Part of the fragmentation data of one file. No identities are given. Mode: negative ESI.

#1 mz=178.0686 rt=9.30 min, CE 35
134.1123 (100)

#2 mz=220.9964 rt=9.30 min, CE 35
113.0341 (6), 141.0317 (100), 142.0351 (5), 157.0281 (19), 178.0669 (2), 202.1055 (11), 202.1246 (4)

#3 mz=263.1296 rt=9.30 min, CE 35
127.1711 (5), 145.0208 (100), 245.0554 (4), 245.0630 (4), 246.1066 (2)

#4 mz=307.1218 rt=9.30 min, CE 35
124.0178 (2), 127.0619 (10), 128.0459 (4), 145.0742 (100), 146.0775 (6), 154.0277 (9), 160.0541 (2), 161.0383 (27), 171.0561 (8), 189.0428 (12), 189.0682 (6), 216.9665 (12), 227.0763 (2), 245.1153 (3), 263.0038 (2), 263.1278 (5), 288.1249 (10), 289.1091 (73), 290.0933 (3), 290.1125 (8)

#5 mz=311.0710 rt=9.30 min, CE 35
182.0399 (100), 182.8804 (2)

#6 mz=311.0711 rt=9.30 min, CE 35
182.0477 (100)

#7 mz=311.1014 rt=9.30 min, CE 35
182.0496 (100), 182.9286 (2), 182.9399 (2)

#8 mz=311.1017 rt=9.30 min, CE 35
182.0122 (100), 182.8816 (2)

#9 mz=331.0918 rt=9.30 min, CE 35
263.0520 (100), 263.9846 (4), 264.0790 (3)

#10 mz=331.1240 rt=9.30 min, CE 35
263.0819 (100), 264.0416 (13)

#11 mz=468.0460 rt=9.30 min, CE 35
175.0241 (4), 250.8471 (10), 272.9918 (5), 291.0869 (7), 339.9239 (12), 347.1711 (9), 369.7853 (7), 370.0774 (100), 370.7964 (19), 371.0783 (10), 387.7557 (17), 388.0367 (65), 388.7568 (5), 389.0396 (12), 393.8353 (6), 400.7853 (4), 401.1445 (5), 420.9993 (20), 422.0034 (10), 422.9908 (9), 423.7231 (5), 425.0019 (4)

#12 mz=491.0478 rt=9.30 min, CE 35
178.9624 (3), 230.0121 (4), 232.9729 (5), 294.9734 (23), 315.0149 (14), 325.9024 (11), 348.1745 (4), 370.0772 (8), 370.7840 (8), 371.0981 (28), 371.1336 (14), 392.0412 (6), 392.7777 (25), 393.0392 (9), 393.0796 (100), 394.0829 (12), 402.0979 (16), 410.9954 (3), 445.0983 (8), 446.0868 (23), 447.0946 (5), 472.1483 (4)

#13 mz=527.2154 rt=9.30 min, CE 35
263.0935 (100), 264.0276 (21)

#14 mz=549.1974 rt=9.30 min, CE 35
263.0827 (100), 263.9963 (3), 264.0387 (2), 531.1519 (6)

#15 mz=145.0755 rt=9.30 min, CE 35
109.0509 (8), 127.0630 (100), 128.0473 (17)

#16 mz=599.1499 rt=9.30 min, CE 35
182.0274 (3), 204.0093 (3), 263.1032 (34), 264.1067 (20), 265.1082 (3), 291.0480 (3), 318.0824 (2), 333.0521 (37), 334.0553 (44), 335.0373 (100), 336.0409 (8), 414.1268 (3), 415.1315 (4), 470.0960 (11), 581.1021 (6), 582.1074 (2)

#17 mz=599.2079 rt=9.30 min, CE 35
263.1313 (3), 291.0788 (2), 335.0733 (100), 336.0775 (11), 382.1684 (4), 423.1469 (2), 424.1931 (9), 581.1574 (2), 582.2315 (3)

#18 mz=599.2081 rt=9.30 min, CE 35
182.0483 (4), 204.0326 (4), 263.1317 (41), 264.1352 (23), 265.1379 (5), 291.0793 (3), 312.1074 (3), 312.1327 (3), 333.0867 (43), 334.0901 (52), 335.0723 (100), 336.0766 (10), 382.1678 (9), 414.1698 (5), 415.1739 (5), 423.1477 (3), 424.1937 (25), 470.1431 (28), 471.1473 (5), 581.1611 (5), 582.1690 (4), 582.2297 (6)

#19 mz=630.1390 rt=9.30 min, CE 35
192.9803 (3), 208.9767 (7), 234.9948 (14), 249.9833 (11), 250.9913 (6), 262.9923 (9), 277.9806 (3), 278.9887 (5), 305.0068 (4), 365.0160 (2), 366.0045 (100), 367.0120 (96), 368.0159 (4), 454.0913 (6), 455.0976 (3), 586.1486 (3), 587.1528 (10)

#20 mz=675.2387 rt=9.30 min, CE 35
411.0540 (100), 411.9904 (3), 412.0217 (3)

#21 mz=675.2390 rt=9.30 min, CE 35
411.0865 (100), 412.0146 (13)

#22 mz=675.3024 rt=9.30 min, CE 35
411.0906 (100), 412.0240 (15), 546.9754 (3)

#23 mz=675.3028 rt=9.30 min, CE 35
411.0683 (100), 412.0054 (15)

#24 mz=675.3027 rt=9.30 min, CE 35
411.0481 (100), 412.0130 (4), 412.0265 (3)

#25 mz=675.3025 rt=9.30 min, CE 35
411.0849 (100), 412.0475 (13), 547.0569 (3)

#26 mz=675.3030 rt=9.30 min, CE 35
411.0570 (100), 412.0924 (18)

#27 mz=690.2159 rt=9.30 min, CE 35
250.0716 (4), 263.1030 (7), 333.0529 (2), 335.0375 (3), 404.1431 (14), 411.1266 (2), 426.1035 (100), 427.0165 (3), 427.1062 (13), 549.1959 (8)

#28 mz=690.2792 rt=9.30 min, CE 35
250.0960 (4), 263.1288 (6), 404.1815 (7), 426.1437 (100), 427.0577 (4), 427.1470 (15), 549.2467 (4)

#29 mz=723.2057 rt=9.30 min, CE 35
311.0700 (100), 312.0733 (10), 411.1262 (90), 412.1294 (13), 593.9897 (3)

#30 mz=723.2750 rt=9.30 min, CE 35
311.1034 (100), 312.1069 (8), 411.1684 (84), 412.1714 (12), 443.0112 (2), 547.0396 (5), 594.0494 (12), 595.0478 (3), 628.1540 (5)

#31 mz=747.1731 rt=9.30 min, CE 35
291.0485 (3), 333.0520 (24), 334.0553 (20), 335.0373 (100), 336.0405 (8), 411.1262 (8), 412.1293 (7), 413.1071 (3), 452.1104 (10), 453.1132 (16), 454.1118 (5), 466.0298 (2), 480.0642 (6), 483.0340 (3), 484.0421 (19), 602.1248 (2)

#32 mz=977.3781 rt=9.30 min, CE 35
384.0802 (3), 402.0929 (3), 428.1101 (4), 446.1227 (92), 447.1259 (11), 565.2066 (12), 566.2086 (3), 684.2750 (100), 685.2786 (21), 691.1880 (4), 710.2567 (27), 711.2604 (6), 713.1684 (4), 713.2424 (20), 714.2467 (4), 915.3343 (5), 959.3630 (5)

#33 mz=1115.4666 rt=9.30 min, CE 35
565.2135 (12), 566.2169 (2), 587.1975 (8), 829.3473 (100), 830.3507 (30), 851.3312 (60), 852.3346 (18)

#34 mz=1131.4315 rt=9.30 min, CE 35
333.0551 (6), 452.1392 (4), 468.0829 (3), 580.1715 (8), 581.1779 (20), 582.1815 (3), 600.1753 (9), 602.1555 (5), 603.1626 (28), 604.1660 (5), 719.2595 (2), 829.3389 (2), 838.3266 (3), 845.3129 (5), 866.2902 (10), 867.2955 (100), 868.2990 (32)

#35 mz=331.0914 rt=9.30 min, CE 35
263.1033 (100), 264.1068 (13)

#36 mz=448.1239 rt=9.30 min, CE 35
162.0039 (100), 163.0080 (3), 263.1306 (9), 328.1552 (2)

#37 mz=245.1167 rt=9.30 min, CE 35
109.0510 (4), 127.0631 (100), 128.0667 (5), 158.1125 (2), 202.1065 (5), 228.0883 (7)

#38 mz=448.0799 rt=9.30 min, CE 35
161.9859 (100), 162.9897 (3), 263.1032 (9), 272.0534 (2), 402.0156 (2)

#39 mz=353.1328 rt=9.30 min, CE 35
113.0354 (24), 145.0754 (23), 173.0615 (11), 175.0416 (18), 177.0361 (44), 179.0521 (12), 187.0890 (4), 190.0684 (7), 191.0745 (17), 217.9522 (80), 263.1284 (59), 264.1323 (6), 307.0966 (35), 309.0354 (5), 310.0287 (7), 334.1353 (5), 334.1720 (3), 335.0209 (100), 335.0943 (4), 335.1203 (7), 336.0241 (12), 336.1518 (26)

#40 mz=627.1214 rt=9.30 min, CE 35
313.0562 (51), 314.0595 (4), 314.1066 (3), 415.8158 (9), 451.0633 (4), 476.7446 (3), 489.0883 (3), 489.8167 (5), 507.0109 (6), 507.8576 (4), 528.6913 (4), 529.1192 (100), 529.8660 (2), 530.1225 (19), 568.8344 (4)

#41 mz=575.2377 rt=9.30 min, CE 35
182.0477 (44), 183.0515 (4), 311.1023 (100), 312.1058 (16), 558.1744 (6)

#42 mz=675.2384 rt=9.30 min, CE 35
411.1262 (100), 412.1286 (14)

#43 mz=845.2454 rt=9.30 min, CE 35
446.0647 (4), 536.1354 (3), 563.1226 (4), 580.1274 (13), 581.1328 (100), 582.1346 (19)

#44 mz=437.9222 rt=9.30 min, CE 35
261.0758 (3), 299.8894 (100), 300.8921 (6), 301.9035 (2), 391.9612 (2), 401.9439 (22), 402.9478 (3)

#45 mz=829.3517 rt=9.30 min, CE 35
429.1525 (4), 447.1648 (2), 529.1919 (4), 547.2045 (24), 548.2080 (4), 565.2166 (100), 566.2199 (20), 812.3227 (3)

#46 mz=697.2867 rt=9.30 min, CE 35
263.1311 (14), 301.0974 (2), 404.1837 (100), 405.1873 (13), 430.1656 (11), 433.1509 (3), 569.0542 (3)

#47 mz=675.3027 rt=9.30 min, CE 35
411.1672 (100), 412.1705 (15), 547.0703 (6)

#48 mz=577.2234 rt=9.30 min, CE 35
313.0879 (100), 314.0915 (12), 534.1920 (7), 558.1739 (4), 559.1771 (10), 560.1778 (2)

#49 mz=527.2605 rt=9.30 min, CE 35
263.1249 (100), 264.1287 (11)

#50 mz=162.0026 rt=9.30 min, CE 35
81.9903 (100)

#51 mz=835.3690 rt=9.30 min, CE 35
263.1320 (10), 307.1003 (4), 549.2500 (100), 550.2534 (22), 571.2344 (8)

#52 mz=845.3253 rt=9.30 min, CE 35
446.1105 (3), 536.1891 (4), 537.1920 (3), 552.2221 (2), 563.1784 (3), 580.1833 (17), 581.1895 (100), 582.1927 (21)

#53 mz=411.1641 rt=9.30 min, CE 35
118.0600 (49), 119.0635 (3), 144.0418 (100), 145.0452 (6), 160.0395 (21), 164.9090 (3), 210.9761 (2), 235.0792 (4), 293.0825 (2), 294.0666 (3), 319.0641 (2), 320.0475 (3)

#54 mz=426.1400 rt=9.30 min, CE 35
162.0038 (100), 162.8564 (6), 163.0079 (3), 249.1021 (2), 250.0972 (3), 251.0038 (2), 251.0817 (2), 263.1306 (4), 313.0878 (2), 355.0603 (2), 388.0065 (10), 390.0038 (20), 391.0068 (3)

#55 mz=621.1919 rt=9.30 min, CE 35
263.1315 (3), 291.0789 (5), 335.0725 (100), 336.0762 (10), 576.1869 (5)

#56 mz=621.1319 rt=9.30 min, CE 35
263.1032 (3), 291.0480 (5), 335.0378 (100), 336.0411 (9), 576.1309 (6)

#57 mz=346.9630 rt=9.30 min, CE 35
161.9861 (100), 162.9900 (3), 229.0138 (6), 329.0451 (13)

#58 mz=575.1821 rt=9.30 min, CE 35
182.0275 (45), 183.0310 (2), 311.0701 (100), 312.0733 (11), 411.1261 (2), 558.1208 (4)

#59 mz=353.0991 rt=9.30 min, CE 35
113.0234 (3), 145.0612 (8), 177.0184 (5), 190.0502 (2), 217.9307 (78), 218.9335 (4), 263.1032 (50), 264.1065 (6), 307.0675 (19), 309.0069 (2), 309.9979 (4), 334.1042 (3), 334.9887 (100), 335.0880 (7), 335.9920 (14), 336.1193 (7)

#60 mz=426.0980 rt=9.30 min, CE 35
161.9860 (100), 162.8385 (4), 162.9898 (3), 250.9775 (2), 263.1034 (4), 355.0253 (2), 387.9682 (7), 389.9652 (14), 390.9686 (2)

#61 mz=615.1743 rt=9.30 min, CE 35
247.0186 (10), 289.0331 (5), 319.0939 (17), 351.0389 (25), 352.0248 (7), 357.0765 (6), 361.1083 (8), 373.1093 (70), 374.1127 (9), 375.0889 (21), 397.1114 (11), 415.1235 (100), 416.1269 (15), 439.1257 (79), 440.1291 (14), 477.1293 (86), 478.1327 (12), 485.1363 (8), 486.1333 (6), 571.1793 (13), 597.1624 (12), 598.1441 (10)

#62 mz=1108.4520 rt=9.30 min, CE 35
536.1897 (12), 580.1835 (100), 581.1865 (18), 844.3170 (88), 845.3201 (30)

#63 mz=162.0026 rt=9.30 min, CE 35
81.9846 (100)
